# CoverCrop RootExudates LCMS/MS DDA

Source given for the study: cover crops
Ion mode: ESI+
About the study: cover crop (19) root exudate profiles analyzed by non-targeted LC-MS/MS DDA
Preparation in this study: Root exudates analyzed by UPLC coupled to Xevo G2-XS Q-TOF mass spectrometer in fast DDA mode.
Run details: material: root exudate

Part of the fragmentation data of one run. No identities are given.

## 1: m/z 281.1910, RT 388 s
Dominant [>60%]:
100.0396
Major [25-60%]:
182.1169
Trace [<5%]:
83.0840

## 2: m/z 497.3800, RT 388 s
Dominant [>60%]:
149.0244, 207.0646, 251.0935, 353.3187
Major [25-60%]:
210.1548, 228.1639, 251.0843, 254.2128, 265.1160, 291.0850, 349.1277, 370.3408, 392.2933, 439.1035, 480.3811, 480.3993
Minor [5-25%]:
166.1209, 193.0507

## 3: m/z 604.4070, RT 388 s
Dominant [>60%]:
89.0605, 103.0759, 147.1000, 604.4156
Major [25-60%]:
133.0844, 147.1088
Minor [5-25%]:
101.0628, 117.0924, 148.1069, 161.1187, 161.1285, 191.1277, 205.1392, 205.1490, 249.1758, 263.1870, 475.3619, 520.3691

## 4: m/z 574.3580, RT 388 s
Dominant [>60%]:
87.0442, 574.3646
Major [25-60%]:
89.0631, 101.0603, 117.0568, 133.0854
Minor [5-25%]:
103.0408, 117.0508, 131.0715, 131.1149, 189.1138, 210.1637, 223.1548, 260.2115, 381.7876, 476.1176, 545.7227, 546.8649

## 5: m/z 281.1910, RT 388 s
Dominant [>60%]:
100.0393
Major [25-60%]:
182.1181
Trace [<5%]:
72.0438, 83.0851, 101.0425

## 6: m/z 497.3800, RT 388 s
Dominant [>60%]:
149.0233, 207.0678, 251.0950
Major [25-60%]:
210.1490, 265.1003, 265.1114, 349.1190, 353.3085, 370.3462, 480.3911
Minor [5-25%]:
100.1137, 114.0924, 254.2087, 283.2397, 349.1350, 353.3224, 480.3698, 497.3769

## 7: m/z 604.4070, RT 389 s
Dominant [>60%]:
89.0591, 103.0765, 147.1025
Major [25-60%]:
133.0839, 133.0918, 161.1191, 191.1270
Minor [5-25%]:
59.0494, 101.0616, 101.0683, 117.0965, 157.1319, 177.1141, 205.1411, 205.1533, 219.1574, 235.1600, 249.1682

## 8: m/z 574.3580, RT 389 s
Dominant [>60%]:
87.0443
Major [25-60%]:
101.0585, 103.0383, 117.0571, 147.1035, 184.1412, 219.1248, 233.1535, 446.9918
Minor [5-25%]:
87.0517, 89.0607, 101.0650, 112.1154, 117.0476, 133.0865, 354.4217, 451.3144, 460.8889

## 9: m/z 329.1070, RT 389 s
Dominant [>60%]:
312.2756
Major [25-60%]:
83.0895, 121.0698, 125.0937, 150.1313, 162.9986, 177.0544, 202.0672, 213.0486, 216.1487, 220.0805, 238.1613, 247.1352, 248.2077, 289.1811, 311.2152, 312.2234, 312.2544

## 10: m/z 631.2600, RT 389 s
Dominant [>60%]:
164.0705
Major [25-60%]:
192.0660
Minor [5-25%]:
165.0795, 295.1695, 337.1184
Trace [<5%]:
95.0097, 135.0678, 422.2048, 450.2005, 518.1995

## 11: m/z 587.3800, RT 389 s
Dominant [>60%]:
89.0596, 147.1011
Major [25-60%]:
101.0609, 103.0753, 133.0854
Minor [5-25%]:
100.1116, 103.0826, 149.0196, 149.0274, 157.1275, 159.0644, 210.1230, 411.3152, 503.7292, 535.7338, 556.3867, 567.0903, 581.0904

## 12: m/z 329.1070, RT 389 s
Dominant [>60%]:
289.1938
Major [25-60%]:
84.0901
Minor [5-25%]:
112.1245, 159.0820, 161.1023, 210.1838, 218.1166, 230.1585, 247.1083, 247.1383, 268.0346, 268.1724, 283.2344, 288.1263, 288.1602, 289.1789, 312.2383, 312.2769

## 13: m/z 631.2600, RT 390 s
Dominant [>60%]:
164.0725, 192.0654
Minor [5-25%]:
95.0175, 105.0558, 135.0663, 165.0710, 193.0674, 234.0998, 337.1190, 422.2029, 422.2173
Trace [<5%]:
195.0867, 289.1588, 318.1723, 469.0841, 530.3949, 532.2134, 574.2428

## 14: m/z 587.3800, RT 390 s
Dominant [>60%]:
89.0576, 103.0753, 133.0865, 147.1001
Major [25-60%]:
89.0662, 101.0611, 114.0917, 143.1100, 147.1056, 184.1828, 196.1377, 290.1328, 341.2562, 358.2010, 413.3324, 472.8788, 516.4043, 587.3752

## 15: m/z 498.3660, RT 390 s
Dominant [>60%]:
114.0922, 184.1693, 266.2126, 397.3105
Major [25-60%]:
100.1121, 201.1969, 265.2257, 283.2416, 284.2229, 284.2498, 366.3105, 367.2988, 414.3362
Minor [5-25%]:
267.2164, 280.2295, 366.3214, 396.3189, 480.3730

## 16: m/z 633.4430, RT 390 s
Dominant [>60%]:
605.1947
Major [25-60%]:
329.1358, 502.3593, 515.1627, 575.1787
Minor [5-25%]:
133.0496, 133.0727, 427.3624, 443.6850, 448.1728, 565.3486, 615.4253

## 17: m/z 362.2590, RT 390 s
Dominant [>60%]:
114.0911, 149.0247
Major [25-60%]:
207.0665
Minor [5-25%]:
100.1084, 100.1148, 155.1321, 157.0547, 166.1232, 184.1794, 189.0595, 196.1684, 196.1777, 204.0719, 228.1593, 265.2257, 266.2052, 281.1612, 303.1556

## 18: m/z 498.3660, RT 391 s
Dominant [>60%]:
184.1687, 266.2148
Major [25-60%]:
100.1140, 114.0925, 283.2383, 366.3127, 397.3103, 414.3300
Minor [5-25%]:
114.0864, 133.0837, 201.1958, 282.2582, 283.2523, 284.2193, 284.2315, 367.2957, 396.3224, 498.3633

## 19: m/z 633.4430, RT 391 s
Dominant [>60%]:
455.1382, 515.1657, 605.1927
Major [25-60%]:
135.0638, 135.0697, 329.1437, 345.1277, 394.6821, 442.6913, 488.3434, 545.1665, 575.1756, 617.2904, 625.9908

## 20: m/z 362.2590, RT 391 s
Dominant [>60%]:
114.0913
Major [25-60%]:
149.0302, 207.0690
Minor [5-25%]:
67.0589, 100.1139, 114.0995, 115.0932, 115.1033, 121.0290, 149.0201, 166.1308, 196.1697, 207.0597, 266.2086, 282.2472, 303.1553, 326.2859, 362.2560

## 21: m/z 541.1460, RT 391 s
Dominant [>60%]:
265.1071
Major [25-60%]:
295.1179
Minor [5-25%]:
149.0233, 207.0651, 266.1101, 277.0672, 317.1007
Trace [<5%]:
189.0565, 335.1114

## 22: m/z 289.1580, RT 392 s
Dominant [>60%]:
272.2385
Major [25-60%]:
138.1324, 162.0574, 173.0617, 271.2300
Minor [5-25%]:
105.0329, 117.0393, 119.0966, 120.0832, 149.0312, 159.0297, 159.0801, 159.0882, 163.1411, 230.1643, 241.1298, 244.1242, 244.1748

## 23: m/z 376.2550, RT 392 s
Dominant [>60%]:
294.2083
Minor [5-25%]:
114.0897, 182.0804, 209.1048, 210.1152, 213.2063, 250.1818, 291.1886, 295.2208
Trace [<5%]:
138.0606, 178.0883, 184.1361, 210.1251, 211.1163, 246.1527, 295.1469, 295.2043, 332.2640

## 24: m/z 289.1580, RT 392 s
Dominant [>60%]:
272.2437
Major [25-60%]:
105.0379, 135.1006
Minor [5-25%]:
110.0616, 115.0613, 119.0858, 129.0673, 133.0702, 155.0809, 165.0788, 171.1303, 173.0657, 174.1317, 177.0424, 188.0848, 208.1907, 271.2225, 275.0952

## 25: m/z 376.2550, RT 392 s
Dominant [>60%]:
294.2074
Minor [5-25%]:
166.0901, 210.1127, 246.1462, 250.1741, 250.1872, 291.1803, 295.2132
Trace [<5%]:
100.1135, 112.1184, 138.0539, 164.0710, 209.1039, 247.1518, 251.1402, 295.2032, 332.2595

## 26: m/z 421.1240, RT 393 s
Dominant [>60%]:
149.0239, 207.0658, 277.0717
Major [25-60%]:
189.0551
Minor [5-25%]:
150.0260, 247.0950, 247.1063, 257.1324, 335.1149, 339.2031, 339.2198
Trace [<5%]:
121.0315, 133.0255, 157.0484, 191.0776, 208.0784, 278.0760, 339.2288

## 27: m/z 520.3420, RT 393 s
Dominant [>60%]:
149.0246, 297.1389

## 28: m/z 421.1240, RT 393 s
Dominant [>60%]:
149.0239, 207.0652, 277.0698
Major [25-60%]:
189.0554, 247.0973
Minor [5-25%]:
129.0535, 133.0285, 157.0519, 215.0909, 278.0778, 335.1162, 339.2079, 339.2209
Trace [<5%]:
114.0960, 215.1040, 257.1400, 265.1059, 278.0661

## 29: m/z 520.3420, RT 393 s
Dominant [>60%]:
265.1130
Major [25-60%]:
195.1291, 207.0618, 260.9882, 277.2104, 297.1280, 329.8756, 392.2307, 397.2442, 446.2792

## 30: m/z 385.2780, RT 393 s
Dominant [>60%]:
100.1124, 184.1703
Major [25-60%]:
201.1965, 265.2265, 266.2059, 266.2190
Minor [5-25%]:
114.0931, 166.1227, 166.1316, 185.1735, 254.1084, 279.2565, 283.2358, 283.2473, 285.1323, 301.2389, 301.2507, 304.1272

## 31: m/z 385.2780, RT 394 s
Dominant [>60%]:
100.1122
Major [25-60%]:
184.1728, 201.2036, 265.2318, 285.1398
Minor [5-25%]:
73.0374, 98.1037, 161.1122, 170.0867, 196.1644, 213.1136, 265.2226, 266.2113, 266.2233, 283.2390, 284.2428, 297.1671, 301.2502

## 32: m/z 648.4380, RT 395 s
Dominant [>60%]:
133.0874, 147.1035
Major [25-60%]:
89.0605, 103.0770, 161.1202, 191.1261, 205.1457
Minor [5-25%]:
89.0657, 129.0932, 177.1180, 235.1535, 249.1696, 352.2558, 519.2984, 547.3730, 618.4380, 631.4214, 648.4372

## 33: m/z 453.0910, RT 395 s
Dominant [>60%]:
207.0662, 229.0481
Major [25-60%]:
149.0241
Minor [5-25%]:
171.0062, 208.0675, 230.0495, 265.1100, 305.1043
Trace [<5%]:
150.0267

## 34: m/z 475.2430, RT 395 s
Dominant [>60%]:
375.1986
Minor [5-25%]:
114.0918, 210.1453, 273.1306, 303.1760, 317.1547, 376.2018
Trace [<5%]:
184.1719, 229.0491, 245.1367, 265.2338, 269.0420, 304.1803, 304.7630, 322.2817

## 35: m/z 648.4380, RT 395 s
Dominant [>60%]:
147.1027
Major [25-60%]:
89.0593, 103.0765, 133.0887, 191.1281
Minor [5-25%]:
89.0663, 101.0606, 103.0844, 117.0915, 161.1182, 177.1155, 205.1412, 205.1522, 249.1772, 263.1819, 631.4332, 632.4277, 648.4323

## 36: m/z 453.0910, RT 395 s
Dominant [>60%]:
149.0238, 207.0647, 229.0475
Major [25-60%]:
265.1080
Minor [5-25%]:
171.0093, 208.0698, 230.0522, 305.1012
Trace [<5%]:
266.1141

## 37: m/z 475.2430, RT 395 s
Dominant [>60%]:
375.1993
Major [25-60%]:
114.0929
Minor [5-25%]:
273.1352, 303.1785, 376.2018, 376.2161, 403.2274
Trace [<5%]:
100.1170, 196.1727, 201.2008, 210.1470, 220.1934, 227.1797, 269.0447, 276.7259, 283.1538, 317.1576, 375.2299

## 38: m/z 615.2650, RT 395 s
Dominant [>60%]:
259.1447
Major [25-60%]:
146.0604, 176.0709, 231.1501
Minor [5-25%]:
105.0345, 120.0824, 148.0760, 260.1483, 275.1391, 282.1144, 295.1643, 299.1418, 321.1214, 321.1373, 321.1509, 406.2159, 440.2183
Trace [<5%]:
86.0967

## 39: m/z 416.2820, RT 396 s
Dominant [>60%]:
201.1603, 201.1728, 271.2021, 271.2171, 334.2391
Major [25-60%]:
100.1102, 109.0828, 159.1166, 185.1350, 199.1410, 229.1592, 230.1632, 299.1939, 299.2137, 334.2539, 335.2367, 398.3116, 399.2289

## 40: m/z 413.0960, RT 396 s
Dominant [>60%]:
149.0234
Major [25-60%]:
207.0670
Minor [5-25%]:
114.0914, 150.0276, 189.0562

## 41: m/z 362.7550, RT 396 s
Dominant [>60%]:
114.0913
Minor [5-25%]:
100.1093, 100.1162, 149.0248, 149.1407, 166.1186, 166.1265, 196.1722, 201.1963, 213.1939, 213.2039, 226.1918, 229.2061, 263.2130, 266.2090, 266.2199, 281.2329, 303.1548

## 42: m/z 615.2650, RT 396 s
Dominant [>60%]:
259.1451
Major [25-60%]:
146.0600, 231.1500
Minor [5-25%]:
105.0331, 148.0758, 176.0718, 260.1501, 275.1417, 282.1135, 295.1669, 321.1238, 321.1454, 406.2143, 440.2205
Trace [<5%]:
120.0805, 147.0659, 299.1420, 395.2035

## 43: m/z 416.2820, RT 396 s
Dominant [>60%]:
114.0950, 159.1147, 201.1629, 271.2056, 334.2364, 334.2523
Major [25-60%]:
200.9805, 288.2400, 299.1984, 299.2277, 300.2053, 317.2304, 334.8439, 335.2378, 335.2629, 357.2335, 398.3083, 399.3063

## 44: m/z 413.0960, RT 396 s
Dominant [>60%]:
149.0234
Major [25-60%]:
207.0655
Minor [5-25%]:
114.0918, 189.0547
Trace [<5%]:
208.0687, 265.1078

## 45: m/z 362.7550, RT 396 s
Dominant [>60%]:
114.0915
Major [25-60%]:
100.1170, 114.0992, 184.1740
Minor [5-25%]:
149.0273, 196.1694, 196.1799, 198.1681, 201.1936, 210.1583, 213.1942, 226.1986, 233.1415, 256.9532, 265.2244, 283.2493, 303.1600, 322.1452

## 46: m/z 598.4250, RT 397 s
Dominant [>60%]:
284.2240, 397.3030, 467.3533, 598.4269
Major [25-60%]:
114.0906, 266.2113, 266.2215, 283.2356, 580.4307, 580.4559
Minor [5-25%]:
151.0583, 265.2294, 283.2527, 284.2421, 378.3059, 466.3614, 468.3473, 581.4303

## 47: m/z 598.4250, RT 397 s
Dominant [>60%]:
284.2214, 580.4331
Major [25-60%]:
265.2282, 266.2078, 266.2250, 283.2358, 283.2493, 397.3096, 466.3714, 467.3387
Minor [5-25%]:
112.1197, 284.2369, 396.3141, 396.3301, 398.3067, 467.3754, 468.3620, 581.4351

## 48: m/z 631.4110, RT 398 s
Dominant [>60%]:
89.0602, 133.0866, 147.1051
Major [25-60%]:
101.0635, 103.0763, 460.3387
Minor [5-25%]:
103.0692, 145.1002, 149.1336, 308.1099, 349.2029, 349.2212, 397.2113, 422.8339, 496.0959, 569.9117, 605.9139, 614.2870

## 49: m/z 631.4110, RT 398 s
Dominant [>60%]:
133.0870
Major [25-60%]:
89.0593, 103.0761, 147.1054, 349.2224
Minor [5-25%]:
89.0649, 103.0814, 133.0766, 147.0991, 161.1243, 191.1250, 191.1356, 331.2352, 349.1935, 349.2075, 398.4115, 614.3743, 631.4062

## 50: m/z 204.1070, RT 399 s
Dominant [>60%]:
105.0338
Major [25-60%]:
79.0548, 122.0611
Minor [5-25%]:
77.0387
Trace [<5%]:
77.0453, 83.0846, 106.0429

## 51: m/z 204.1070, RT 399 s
Dominant [>60%]:
105.0339
Major [25-60%]:
79.0548, 122.0604
Minor [5-25%]:
77.0400

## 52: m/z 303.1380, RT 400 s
Dominant [>60%]:
221.1680
Major [25-60%]:
221.0910
Minor [5-25%]:
149.0213, 149.0293, 151.1236, 167.0222, 203.0773, 222.1425, 222.1661, 257.2171, 285.1548, 285.2413, 286.2551
Trace [<5%]:
108.0243, 124.1106, 196.0371, 222.1545, 303.1380

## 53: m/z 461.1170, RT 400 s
Dominant [>60%]:
265.1075
Major [25-60%]:
207.0656
Minor [5-25%]:
149.0227, 229.0462, 266.1111, 389.2502, 403.1019
Trace [<5%]:
390.2536

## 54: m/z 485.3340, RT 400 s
Dominant [>60%]:
266.2117
Major [25-60%]:
283.2408, 284.2239
Minor [5-25%]:
100.1118, 166.1224, 265.2316, 267.2119, 301.2523, 467.3603
Trace [<5%]:
220.1353, 266.2357, 267.2250, 467.3432

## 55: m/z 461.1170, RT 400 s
Dominant [>60%]:
265.1075
Major [25-60%]:
207.0645, 389.2509
Minor [5-25%]:
149.0227, 208.0734, 229.0439, 266.1116, 266.1240, 403.0932, 403.1098
Trace [<5%]:
189.0594, 229.0542, 266.1025, 371.2395, 404.1095

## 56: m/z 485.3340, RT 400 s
Dominant [>60%]:
266.2133
Major [25-60%]:
284.2256
Minor [5-25%]:
114.0967, 138.1261, 166.1221, 198.1526, 249.1855, 267.2253, 283.2373, 283.2503, 284.2534, 285.2219, 301.2497, 387.1894, 468.3340
Trace [<5%]:
267.2083, 301.2132, 304.7071

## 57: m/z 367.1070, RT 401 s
Dominant [>60%]:
195.0628, 281.1006
Minor [5-25%]:
282.1041

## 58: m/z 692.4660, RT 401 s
Dominant [>60%]:
133.0872, 147.1023
Major [25-60%]:
89.0598, 191.1284
Minor [5-25%]:
101.0592, 103.0757, 161.1189, 177.1093, 189.1119, 205.1463, 219.1615, 235.1559, 249.1694, 409.2810, 443.1013, 554.9020, 626.8255, 671.2612

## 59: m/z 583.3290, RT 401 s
Dominant [>60%]:
303.1679
Minor [5-25%]:
304.1731
Trace [<5%]:
112.1194, 304.1848, 583.3344

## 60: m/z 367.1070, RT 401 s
Dominant [>60%]:
195.0628, 281.1012
Minor [5-25%]:
195.0719, 282.1004
